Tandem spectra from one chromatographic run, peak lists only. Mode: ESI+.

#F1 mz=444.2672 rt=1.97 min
```
> 70.0673,17.10%
> 86.0990,9.16%
> 147.0806,26.25%
> 169.1354,20.39%
> 173.1266,15.37%
> 186.1757,10.02%
> 197.1286,16.93%
> 201.1134,10.19%
> 213.0932,18.14%
> 227.1045,21.24%
> 230.1178,78.22%
> 231.1038,40.58%
> 244.1321,100.00%
> 245.1398,11.05%
```

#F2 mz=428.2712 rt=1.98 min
```
> 70.0663,25.81%
> 86.0901,20.32%
> 130.0546,20.00%
> 147.0752,62.89%
> 183.1485,34.52%
> 195.1104,23.23%
> 199.1153,26.44%
> 211.1447,40.97%
> 213.1318,25.81%
> 217.1206,78.71%
> 244.1357,95.17%
> 245.1348,32.59%
> 314.1723,100.00%
> 315.1832,25.17%
```

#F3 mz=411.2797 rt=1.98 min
```
> 70.0654,10.61%
> 86.0990,11.39%
> 116.0723,11.83%
> 130.0497,7.04%
> 143.1205,5.39%
> 147.0793,31.64%
> 157.1010,5.30%
> 171.1514,13.22%
> 199.1500,4.70%
> 213.1267,100.00%
> 214.1232,8.61%
> 227.1070,8.00%
> 244.1325,72.27%
> 245.1266,6.96%
```

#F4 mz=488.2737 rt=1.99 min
```
> 70.0660,18.23%
> 120.0842,34.81%
> 126.0516,18.69%
> 147.0775,48.61%
> 182.0505,22.42%
> 217.1378,74.51%
> 227.1043,13.09%
> 229.1523,57.03%
> 241.0817,11.68%
> 244.1333,93.46%
> 245.1293,33.64%
> 341.1821,100.00%
> 342.1844,21.96%
> 373.1835,12.62%
```

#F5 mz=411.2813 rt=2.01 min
```
> 70.0675,6.05%
> 72.0816,3.01%
> 116.0734,9.28%
> 147.0825,3.55%
> 171.1509,9.15%
> 213.1270,100.00%
> 214.1272,11.55%
> 244.1298,10.99%
```

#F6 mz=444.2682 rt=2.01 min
```
> 86.0989,18.32%
> 130.0510,11.50%
> 147.0790,47.92%
> 173.1289,34.72%
> 174.1346,6.82%
> 213.0944,6.60%
> 227.1052,17.15%
> 229.1299,7.35%
> 230.1146,8.31%
> 231.0974,24.07%
> 244.1323,100.00%
> 245.1260,23.65%
> 247.1160,6.28%
> 310.1485,6.28%
```

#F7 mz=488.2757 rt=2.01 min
```
> 120.0837,14.84%
> 147.0809,22.11%
> 182.0460,33.69%
> 199.0771,10.05%
> 201.1451,10.82%
> 215.1379,19.32%
> 217.1334,31.23%
> 227.1060,21.95%
> 229.1578,100.00%
> 230.1622,13.92%
> 236.1096,10.66%
> 244.1321,59.03%
> 245.1310,21.79%
> 341.1839,24.43%
```

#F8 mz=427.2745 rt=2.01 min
```
> 84.0721,12.92%
> 86.0989,21.40%
> 87.1013,13.65%
> 102.0589,14.03%
> 155.1306,15.50%
> 183.1498,28.78%
> 211.1489,28.78%
> 213.1241,15.50%
> 217.1187,100.00%
> 233.0735,18.82%
> 245.1190,26.93%
> 314.1747,87.84%
> 315.1638,19.56%
> 406.7184,15.12%
```

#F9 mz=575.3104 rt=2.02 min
```
> 120.0857,28.54%
> 136.0780,13.95%
> 198.1271,19.24%
> 216.1012,13.95%
> 217.1371,100.00%
> 218.1425,16.49%
> 226.1189,28.32%
> 227.1159,15.65%
> 234.1121,26.00%
> 244.1319,15.86%
> 245.1288,32.57%
> 331.1657,41.02%
> 428.2160,78.03%
> 429.2164,18.18%
```

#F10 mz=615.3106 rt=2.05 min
```
> 129.1050,8.91%
> 150.0608,6.82%
> 195.1156,4.19%
> 209.0971,6.41%
> 222.1270,8.28%
> 240.1363,11.10%
> 247.1135,100.00%
> 248.1178,10.53%
> 249.1139,5.14%
> 341.1879,3.96%
> 351.1661,9.96%
> 369.1758,19.85%
> 370.1794,3.52%
> 466.2278,4.63%
```

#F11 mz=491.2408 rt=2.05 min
```
> 120.0832,13.40%
> 147.0824,13.65%
> 171.0791,27.54%
> 181.0981,23.82%
> 182.0466,48.14%
> 217.1360,33.25%
> 221.0594,16.87%
> 229.1548,100.00%
> 230.1572,14.64%
> 244.1288,70.95%
> 245.1294,34.50%
> 246.0435,16.13%
> 341.1837,45.17%
> 342.1885,18.62%
```

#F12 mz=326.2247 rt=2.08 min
```
> 70.0668,11.12%
> 81.0365,3.81%
> 86.0986,3.81%
> 116.0746,22.31%
> 172.0472,3.11%
> 180.0437,2.88%
> 183.1487,9.56%
> 184.1117,2.96%
> 185.1693,8.48%
> 211.1363,4.35%
> 213.1265,100.00%
> 214.1293,15.55%
> 215.1434,7.15%
> 255.1054,3.03%
```

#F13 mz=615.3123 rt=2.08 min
```
> 150.0615,14.53%
> 181.0999,11.66%
> 209.0966,13.85%
> 213.1016,10.64%
> 229.1558,36.47%
> 240.1256,10.98%
> 241.0858,20.78%
> 247.1122,100.00%
> 248.1216,18.41%
> 258.1110,33.11%
> 339.2060,20.78%
> 368.1544,28.37%
> 369.1805,22.63%
> 386.1665,12.67%
```

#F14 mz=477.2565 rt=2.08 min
```
> 84.0825,7.85%
> 86.0991,8.68%
> 150.0586,21.03%
> 151.0621,27.05%
> 157.0966,20.70%
> 168.0686,31.71%
> 214.0550,17.86%
> 217.1023,10.85%
> 229.1568,100.00%
> 230.1609,13.68%
> 237.1247,7.68%
> 249.0926,16.53%
> 376.1849,8.35%
> 378.1346,12.52%
```

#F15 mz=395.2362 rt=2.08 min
```
> 70.0676,28.20%
> 86.0991,19.13%
> 110.0774,43.63%
> 120.0850,19.80%
> 155.0928,77.20%
> 181.0988,28.20%
> 207.1191,18.79%
> 208.1073,18.12%
> 209.0941,17.79%
> 217.1186,72.80%
> 249.1035,23.49%
> 266.1281,100.00%
> 286.1336,18.12%
> 339.2006,24.16%
```

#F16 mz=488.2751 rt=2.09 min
```
> 130.0497,11.52%
> 147.0795,14.33%
> 198.1285,12.36%
> 199.1076,14.61%
> 201.1363,13.77%
> 203.1027,14.33%
> 211.1471,11.80%
> 213.1244,15.73%
> 217.1323,50.59%
> 230.1444,15.17%
> 244.1322,85.11%
> 245.1317,52.54%
> 341.1872,100.00%
> 364.8821,15.45%
```

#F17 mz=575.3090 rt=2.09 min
```
> 120.0821,29.00%
> 181.1058,16.80%
> 213.1265,20.59%
> 216.1042,22.77%
> 217.1373,92.43%
> 226.1239,48.78%
> 234.1177,27.10%
> 244.1295,20.59%
> 245.1318,57.71%
> 314.1423,20.86%
> 315.1340,15.44%
> 331.1635,98.10%
> 428.2126,100.00%
> 429.2234,19.79%
```

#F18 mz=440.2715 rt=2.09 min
```
> 167.0839,11.77%
> 169.1304,14.14%
> 183.1537,33.33%
> 184.1153,21.37%
> 195.0842,23.19%
> 196.0625,44.56%
> 211.1488,27.71%
> 212.1043,100.00%
> 213.0950,20.29%
> 229.1582,13.05%
> 230.1161,21.74%
> 310.1456,15.58%
> 326.2037,13.77%
> 327.1704,36.23%
```

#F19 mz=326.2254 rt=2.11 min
```
> 70.0687,20.58%
> 71.0715,3.16%
> 72.0834,3.81%
> 86.0977,15.32%
> 116.0730,18.02%
> 120.0506,4.01%
> 172.0462,3.62%
> 183.1539,19.73%
> 185.1667,7.95%
> 213.1249,100.00%
> 214.1302,13.94%
> 215.1417,3.35%
> 229.1574,4.34%
> 245.1362,3.29%
```

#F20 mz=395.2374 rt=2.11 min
```
> 86.0990,23.93%
> 110.0745,96.63%
> 155.0961,57.13%
> 176.0824,18.74%
> 183.1526,35.21%
> 199.1129,19.86%
> 217.1224,51.71%
> 221.1009,31.59%
> 235.1182,15.58%
> 248.1190,22.80%
> 249.1022,49.22%
> 266.1272,100.00%
> 267.1289,21.67%
> 321.1895,14.89%
```

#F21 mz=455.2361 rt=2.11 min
```
> 70.0657,5.00%
> 84.0438,5.85%
> 169.1397,9.55%
> 195.0791,5.39%
> 196.0676,3.05%
> 197.1281,3.25%
> 211.1472,8.97%
> 215.1421,100.00%
> 216.1452,10.98%
> 227.1084,5.78%
> 241.0890,5.07%
> 245.1160,16.76%
> 292.1250,7.34%
> 320.1281,4.42%
```

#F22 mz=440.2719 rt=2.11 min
```
> 167.0865,18.30%
> 171.0755,19.10%
> 183.1506,27.03%
> 184.1111,25.61%
> 195.0772,26.03%
> 196.0652,27.44%
> 211.1503,21.14%
> 212.1074,100.00%
> 213.1028,36.60%
> 229.1564,47.97%
> 230.1202,21.75%
> 308.1671,21.14%
> 326.2043,16.87%
> 327.1730,53.27%
```

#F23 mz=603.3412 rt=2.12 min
```
> 70.0653,4.75%
> 136.0792,12.51%
> 147.0793,12.13%
> 169.1390,13.62%
> 197.1302,15.97%
> 199.1052,3.02%
> 227.0995,8.49%
> 233.1296,5.66%
> 244.1326,100.00%
> 245.1349,7.48%
> 261.1227,6.81%
> 360.1905,5.37%
> 407.1989,8.25%
> 504.2467,5.66%
```

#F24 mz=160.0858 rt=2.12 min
```
> 77.0425,23.53%
> 96.0524,25.00%
> 103.0529,15.45%
> 105.0705,23.53%
> 106.0626,22.80%
> 115.0557,22.06%
> 116.0560,27.20%
> 117.0598,100.00%
> 118.0662,69.86%
> 130.0727,36.05%
> 132.0719,37.52%
> 158.1011,22.80%
```

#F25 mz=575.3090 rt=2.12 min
```
> 110.0723,16.47%
> 120.0842,24.12%
> 185.0964,16.17%
> 198.1212,19.12%
> 213.1239,20.29%
> 215.1429,24.41%
> 217.1309,100.00%
> 226.1162,47.07%
> 229.1545,14.12%
> 244.1376,14.71%
> 245.1319,33.52%
> 331.1598,66.75%
> 428.2126,95.61%
> 429.2124,19.41%
```

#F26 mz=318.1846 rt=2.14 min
```
> 70.0686,33.18%
> 84.0810,18.36%
> 120.0819,14.25%
> 125.0715,18.21%
> 130.0794,15.86%
> 147.1145,15.71%
> 153.1074,20.56%
> 181.1010,19.09%
> 227.1233,41.11%
> 228.1227,14.10%
> 244.1698,34.94%
> 255.1115,23.06%
> 300.1759,100.00%
> 301.1746,19.97%
```

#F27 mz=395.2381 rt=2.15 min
```
> 86.0990,23.38%
> 110.0755,53.22%
> 136.0782,12.96%
> 155.0975,84.13%
> 162.1035,12.96%
> 168.1042,12.29%
> 217.1208,55.96%
> 221.1035,17.24%
> 248.1151,18.43%
> 249.0988,48.80%
> 266.1270,100.00%
> 267.1229,17.07%
> 314.1748,20.48%
> 363.1840,16.04%
```

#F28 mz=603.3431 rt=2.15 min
```
> 136.0778,6.19%
> 147.0779,13.51%
> 169.1359,9.20%
> 197.1307,15.19%
> 198.1333,2.51%
> 227.1044,6.40%
> 233.1357,5.22%
> 244.1326,100.00%
> 245.1358,14.72%
> 261.1279,8.04%
> 314.1815,2.43%
> 360.1956,4.40%
> 407.1927,7.24%
> 504.2488,4.82%
```

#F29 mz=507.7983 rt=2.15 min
```
> 70.0684,19.30%
> 110.0736,35.21%
> 155.0948,21.29%
> 181.1028,20.24%
> 191.0839,16.14%
> 217.1219,100.00%
> 218.1236,14.27%
> 237.1210,18.95%
> 266.1289,29.93%
> 314.1740,62.79%
> 345.1741,14.86%
> 346.1533,25.85%
> 363.1833,32.98%
> 474.2105,41.87%
```

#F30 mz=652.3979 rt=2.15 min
```
> 180.1149,4.62%
> 208.1112,12.54%
> 209.0993,5.04%
> 217.1204,34.35%
> 218.1226,4.62%
> 226.1245,6.66%
> 276.1715,8.13%
> 314.1752,100.00%
> 315.1782,16.86%
> 321.1985,5.22%
> 322.1807,11.96%
> 339.2074,15.94%
> 634.3587,10.62%
> 635.3563,6.11%
```

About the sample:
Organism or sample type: Pseudomonas aeruginosa
Instrument: microTOF LC
Preparation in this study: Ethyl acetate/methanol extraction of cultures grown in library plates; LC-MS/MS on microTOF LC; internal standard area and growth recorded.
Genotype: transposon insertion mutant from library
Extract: ethyl acetate/methanol
Strain: PA14
Data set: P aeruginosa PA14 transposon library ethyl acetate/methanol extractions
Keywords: proteomics
Repository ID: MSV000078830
